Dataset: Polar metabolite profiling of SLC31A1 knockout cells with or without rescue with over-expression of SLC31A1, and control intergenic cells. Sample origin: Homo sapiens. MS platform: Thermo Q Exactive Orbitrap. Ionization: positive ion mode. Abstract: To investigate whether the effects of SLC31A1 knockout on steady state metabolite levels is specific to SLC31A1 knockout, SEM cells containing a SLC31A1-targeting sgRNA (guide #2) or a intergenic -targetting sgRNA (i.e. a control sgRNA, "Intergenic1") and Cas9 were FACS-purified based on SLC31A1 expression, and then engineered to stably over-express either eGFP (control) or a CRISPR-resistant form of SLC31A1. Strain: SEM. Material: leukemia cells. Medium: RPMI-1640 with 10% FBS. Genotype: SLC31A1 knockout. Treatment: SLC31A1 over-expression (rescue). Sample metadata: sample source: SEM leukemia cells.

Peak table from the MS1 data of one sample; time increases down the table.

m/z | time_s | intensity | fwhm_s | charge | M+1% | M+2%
121.076 | 215 | 2.9e5 | 25 | - | - | -
102.066 | 217 | 2.7e6 | 24 | - | - | -
239.139 | 217 | 1.4e6 | 95 | - | - | -
900.860 | 217 | 4.7e5 | 19 | - | - | -
215.054 | 217 | 4.7e5 | 14 | - | - | -
210.087 | 217 | 3.8e5 | 91 | - | - | -
113.067 | 217 | 3.5e5 | 13 | - | - | -
143.154 | 217 | 3.4e5 | 62 | - | - | -
910.850 | 217 | 3.2e5 | 13 | - | - | -
599.057 | 217 | 3.0e5 | 13 | - | - | -
878.878 | 218 | 1.7e6 | 17 | 1 | 36 | 30
280.191 | 218 | 1.7e6 | 35 | - | - | -
150.066 | 218 | 1.5e6 | 14 | - | - | -
177.098 | 218 | 1.4e6 | 16 | - | - | -
109.040 | 218 | 1.4e6 | 14 | - | - | -
498.880 | 218 | 8.4e5 | 25 | - | - | -
203.139 | 218 | 7.1e5 | 43 | - | - | -
405.223 | 218 | 5.8e5 | 79 | - | - | -
340.060 | 218 | 5.7e5 | 30 | - | - | -
234.097 | 218 | 5.6e5 | 38 | - | - | -
442.220 | 218 | 5.5e5 | 36 | - | - | -
573.017 | 218 | 5.1e5 | 14 | - | - | -
873.923 | 218 | 4.8e5 | 27 | - | - | -
373.169 | 218 | 4.4e5 | 24 | - | - | -
124.039 | 218 | 4.1e5 | 22 | - | - | -
186.076 | 218 | 4.0e5 | 41 | - | - | -
353.255 | 218 | 3.6e5 | 45 | - | - | -
815.697 | 218 | 3.4e5 | 40 | - | - | -
84.509 | 218 | 3.4e5 | 33 | - | - | -
432.281 | 218 | 3.3e5 | 48 | - | - | -
87.623 | 218 | 2.9e5 | 13 | - | - | -
730.538 | 218 | 2.6e5 | 10 | - | - | -
594.998 | 218 | 2.6e5 | 10 | - | - | -
791.627 | 218 | 2.5e5 | 30 | - | - | -
103.087 | 220 | 3.1e6 | 6 | - | - | -
126.055 | 220 | 1.5e6 | 30 | - | - | -
194.085 | 220 | 3.3e5 | 36 | - | - | -
113.074 | 220 | 3.1e5 | 11 | - | - | -
73.040 | 222 | 2.5e6 | 19 | - | - | -
440.943 | 222 | 5.4e5 | 21 | - | - | -
229.091 | 222 | 3.8e5 | 19 | - | - | -
377.146 | 222 | 3.5e5 | 21 | - | - | -
113.075 | 222 | 3.4e5 | 11 | - | - | -
748.619 | 222 | 2.7e5 | 14 | - | - | -
422.978 | 222 | 2.6e5 | 27 | - | - | -
117.102 | 222 | 2.3e5 | 32 | - | - | -
114.066 | 223 | 8.6e5 | 44 | - | - | -
86.096 | 223 | 4.9e5 | 24 | - | - | -
133.072 | 223 | 3.6e5 | 16 | - | - | -
234.020 | 223 | 3.3e5 | 19 | - | - | -
752.559 | 223 | 3.3e5 | 44 | - | - | -
100.112 | 223 | 3.3e5 | 51 | - | - | -
114.068 | 223 | 3.2e5 | 10 | - | - | -
718.538 | 223 | 2.7e5 | 38 | - | - | -
744.590 | 223 | 2.1e5 | 24 | - | - | -
157.072 | 225 | 2.4e6 | 24 | - | - | -
218.046 | 225 | 2.4e6 | 24 | - | - | -
513.020 | 225 | 5.6e5 | 21 | - | - | -
281.194 | 225 | 3.4e5 | 30 | - | - | -
229.227 | 225 | 3.0e5 | 16 | - | - | -
143.086 | 225 | 2.7e5 | 11 | - | - | -
769.558 | 225 | 2.7e5 | 22 | - | - | -
748.580 | 225 | 2.6e5 | 22 | - | - | -
273.217 | 226 | 2.3e6 | 46 | 1 | 19 | -
152.071 | 226 | 1.8e6 | 17 | - | - | -
482.906 | 226 | 1.4e6 | 24 | 1 | 22 | 20
301.176 | 226 | 6.3e5 | 81 | - | - | -
140.107 | 226 | 4.7e5 | 25 | - | - | -
125.090 | 226 | 4.7e5 | 51 | - | - | -
868.888 | 226 | 4.4e5 | 14 | - | - | -
123.075 | 226 | 2.2e5 | 10 | - | - | -
459.975 | 226 | 2.1e5 | 8 | - | - | -
81.045 | 228 | 3.5e6 | 16 | - | - | -
146.081 | 228 | 5.0e5 | 21 | - | - | -
135.066 | 228 | 4.8e5 | 38 | - | - | -
198.060 | 228 | 2.8e5 | 48 | - | - | -
134.060 | 228 | 2.5e5 | 11 | - | - | -
264.196 | 228 | 2.3e5 | 27 | - | - | -
313.212 | 228 | 2.2e5 | 24 | - | - | -
169.072 | 228 | 2.2e5 | 19 | - | - | -
143.076 | 230 | 3.5e5 | 11 | - | - | -
75.055 | 230 | 2.7e5 | 11 | - | - | -
115.039 | 230 | 2.4e5 | 11 | - | - | -
390.232 | 230 | 2.3e5 | 48 | - | - | -
99.052 | 230 | 2.2e5 | 6 | - | - | -
144.079 | 231 | 3.2e5 | 14 | - | - | -
132.065 | 231 | 2.4e5 | 14 | - | - | -
383.265 | 231 | 2.0e5 | 8 | - | - | -
168.065 | 233 | 1.3e6 | 17 | - | - | -
129.066 | 233 | 1.2e6 | 19 | - | - | -
150.055 | 233 | 9.9e5 | 16 | - | - | -
331.147 | 233 | 7.2e5 | 25 | - | - | -
836.916 | 233 | 5.3e5 | 24 | - | - | -
846.906 | 233 | 5.1e5 | 24 | 1 | 44 | -
231.170 | 233 | 4.8e5 | 35 | - | - | -
186.099 | 233 | 3.8e5 | 27 | - | - | -
251.082 | 233 | 3.3e5 | 19 | - | - | -
216.087 | 233 | 3.0e5 | 41 | - | - | -
619.310 | 233 | 2.9e5 | 43 | - | - | -
553.044 | 233 | 2.6e5 | 10 | - | - | -
630.619 | 233 | 2.5e5 | 27 | - | - | -
360.258 | 233 | 2.2e5 | 41 | - | - | -
595.957 | 233 | 2.0e5 | 13 | - | - | -
197.201 | 234 | 2.5e6 | 22 | 1 | 13 | -
477.950 | 234 | 1.7e6 | 48 | - | - | -
229.104 | 234 | 1.6e6 | 40 | - | - | -
119.081 | 234 | 1.5e6 | 10 | - | - | -
474.010 | 234 | 1.2e6 | 38 | - | - | -
128.118 | 234 | 7.4e5 | 17 | - | - | -
85.040 | 234 | 4.4e5 | 51 | - | - | -
381.021 | 234 | 3.7e5 | 25 | - | - | -
229.082 | 234 | 3.6e5 | 36 | - | - | -
523.956 | 234 | 3.2e5 | 33 | - | - | -
199.027 | 234 | 3.0e5 | 16 | - | - | -
446.011 | 234 | 2.9e5 | 54 | - | - | -
385.049 | 234 | 2.8e5 | 21 | - | - | -
172.206 | 234 | 2.6e5 | 16 | - | - | -
174.099 | 234 | 2.4e5 | 27 | - | - | -
125.107 | 234 | 2.3e5 | 21 | - | - | -
200.103 | 234 | 2.1e5 | 29 | - | - | -
145.097 | 236 | 8.5e5 | 44 | - | - | -
192.136 | 236 | 6.5e5 | 46 | - | - | -
174.076 | 236 | 5.3e5 | 54 | - | - | -
261.181 | 236 | 2.9e5 | 35 | - | - | -
196.071 | 236 | 2.3e5 | 14 | - | - | -
243.134 | 238 | 9.3e5 | 44 | - | - | -
199.144 | 238 | 2.7e5 | 60 | - | - | -
191.103 | 238 | 2.2e5 | 19 | - | - | -
150.076 | 239 | 6.4e5 | 32 | - | - | -
369.003 | 239 | 3.2e5 | 37 | - | - | -
663.336 | 239 | 2.1e5 | 35 | - | - | -
245.113 | 241 | 2.7e6 | 22 | 1 | 12 | -
175.082 | 241 | 2.7e6 | 17 | - | - | -
353.117 | 241 | 2.4e6 | 57 | - | - | -
157.097 | 241 | 1.8e6 | 32 | - | - | -
158.190 | 241 | 1.7e6 | 22 | - | - | -
190.108 | 241 | 1.4e6 | 126 | - | - | -
215.103 | 241 | 1.4e6 | 62 | - | - | -
389.228 | 241 | 1.2e6 | 60 | - | - | -
234.134 | 241 | 1.0e6 | 62 | - | - | -
273.181 | 241 | 9.1e5 | 75 | - | - | -
103.050 | 241 | 8.6e5 | 16 | - | - | -
115.050 | 241 | 5.9e5 | 16 | - | - | -
191.067 | 241 | 5.9e5 | 25 | - | - | -
309.127 | 241 | 5.5e5 | 35 | - | - | -
217.082 | 241 | 5.3e5 | 22 | - | - | -
231.084 | 241 | 5.0e5 | 46 | - | - | -
113.082 | 241 | 3.0e5 | 27 | - | - | -
202.071 | 241 | 3.0e5 | 17 | - | - | -
121.076 | 241 | 3.0e5 | 32 | - | - | -
478.954 | 241 | 2.8e5 | 43 | - | - | -
246.135 | 241 | 2.6e5 | 24 | - | - | -
233.114 | 241 | 2.5e5 | 25 | - | - | -
257.150 | 241 | 2.3e5 | 17 | - | - | -
329.207 | 241 | 2.2e5 | 32 | - | - | -
208.097 | 241 | 2.1e5 | 35 | - | - | -
268.104 | 242 | 3.2e6 | 21 | 1 | 13 | -
180.102 | 242 | 1.0e6 | 27 | - | - | -
197.128 | 242 | 3.8e5 | 24 | - | - | -
479.946 | 242 | 2.8e5 | 41 | - | - | -
226.074 | 242 | 2.5e5 | 21 | - | - | -
475.013 | 242 | 2.4e5 | 33 | - | - | -
197.092 | 242 | 2.4e5 | 41 | - | - | -
117.066 | 244 | 7.2e5 | 13 | - | - | -
169.108 | 244 | 6.1e5 | 21 | - | - | -
141.077 | 244 | 4.8e5 | 22 | - | - | -
241.064 | 244 | 4.1e5 | 24 | - | - | -
74.079 | 244 | 3.9e5 | 19 | - | - | -
197.103 | 244 | 3.9e5 | 27 | - | - | -
178.097 | 244 | 3.6e5 | 35 | - | - | -
116.082 | 244 | 3.5e5 | 27 | - | - | -
153.077 | 244 | 3.3e5 | 27 | - | - | -
129.102 | 244 | 3.3e5 | 19 | - | - | -
183.088 | 244 | 2.8e5 | 19 | - | - | -
211.119 | 244 | 2.8e5 | 16 | - | - | -
223.119 | 244 | 2.6e5 | 22 | - | - | -
183.124 | 244 | 2.6e5 | 16 | - | - | -
236.114 | 244 | 2.6e5 | 21 | - | - | -
142.061 | 244 | 2.5e5 | 24 | - | - | -
255.170 | 244 | 2.3e5 | 17 | - | - | -
290.215 | 244 | 2.2e5 | 27 | - | - | -
248.113 | 244 | 2.2e5 | 25 | - | - | -
151.087 | 244 | 2.0e5 | 37 | - | - | -
155.093 | 245 | 8.4e5 | 13 | - | - | -
181.108 | 245 | 7.1e5 | 19 | - | - | -
202.108 | 245 | 7.0e5 | 95 | - | - | -
284.070 | 245 | 5.2e5 | 36 | - | - | -
241.028 | 245 | 4.6e5 | 30 | - | - | -
203.103 | 245 | 4.3e5 | 27 | - | - | -
204.087 | 245 | 2.9e5 | 24 | - | - | -
215.066 | 245 | 2.3e5 | 41 | - | - | -
231.135 | 245 | 2.3e5 | 29 | - | - | -
241.119 | 245 | 2.2e5 | 17 | - | - | -
172.060 | 247 | 3.7e6 | 19 | 1 | 8 | -
122.071 | 247 | 3.6e6 | 17 | 1 | 6 | -
225.069 | 247 | 1.6e6 | 13 | - | - | -
791.968 | 247 | 6.5e5 | 32 | - | - | -
183.076 | 247 | 4.6e5 | 84 | - | - | -
200.092 | 247 | 4.2e5 | 43 | - | - | -
257.113 | 247 | 3.8e5 | 24 | - | - | -
